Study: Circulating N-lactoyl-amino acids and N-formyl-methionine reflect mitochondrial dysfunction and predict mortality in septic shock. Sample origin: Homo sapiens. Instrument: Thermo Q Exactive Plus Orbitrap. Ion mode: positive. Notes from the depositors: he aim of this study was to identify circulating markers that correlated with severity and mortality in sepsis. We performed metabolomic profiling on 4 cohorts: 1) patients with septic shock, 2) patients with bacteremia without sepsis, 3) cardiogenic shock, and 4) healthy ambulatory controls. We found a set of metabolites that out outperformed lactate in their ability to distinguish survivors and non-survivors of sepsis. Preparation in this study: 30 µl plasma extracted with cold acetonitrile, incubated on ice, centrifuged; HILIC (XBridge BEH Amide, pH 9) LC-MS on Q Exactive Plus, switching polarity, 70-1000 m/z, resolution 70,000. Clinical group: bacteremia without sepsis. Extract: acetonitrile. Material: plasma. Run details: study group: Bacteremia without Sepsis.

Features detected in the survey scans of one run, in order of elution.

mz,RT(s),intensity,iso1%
368.919,395,4.6e4,-
133.097,395,3.8e4,-
274.910,396,3.0e5,-
144.982,396,2.1e5,-
100.112,396,1.6e5,-
310.877,396,1.5e5,-
146.980,396,9.8e4,-
376.849,396,8.9e4,-
123.085,396,3.8e4,-
458.852,396,3.1e4,-
460.831,396,3.1e4,-
137.071,396,3.1e4,-
434.891,396,2.7e4,-
438.849,396,2.7e4,-
416.842,396,2.7e4,-
365.174,398,5.1e4,-
130.159,398,3.8e4,-
257.074,399,3.2e5,-
100.076,399,1.0e5,-
249.108,400,7.9e5,-
143.082,400,6.4e5,-
124.037,400,3.2e5,-
101.071,400,2.5e5,-
88.039,401,7.3e5,-
73.451,401,6.0e5,-
75.947,401,5.6e5,-
78.768,401,4.9e5,-
73.398,401,2.7e5,-
158.092,401,2.2e5,-
75.945,401,2.0e5,-
99.092,401,1.0e5,-
627.127,402,7.4e5,-
294.115,402,6.5e5,-
77.800,402,5.7e5,-
376.064,402,4.6e5,-
146.044,402,4.4e5,-
429.012,402,3.5e5,-
676.047,402,3.5e5,-
73.524,402,3.3e5,-
293.436,402,3.0e5,-
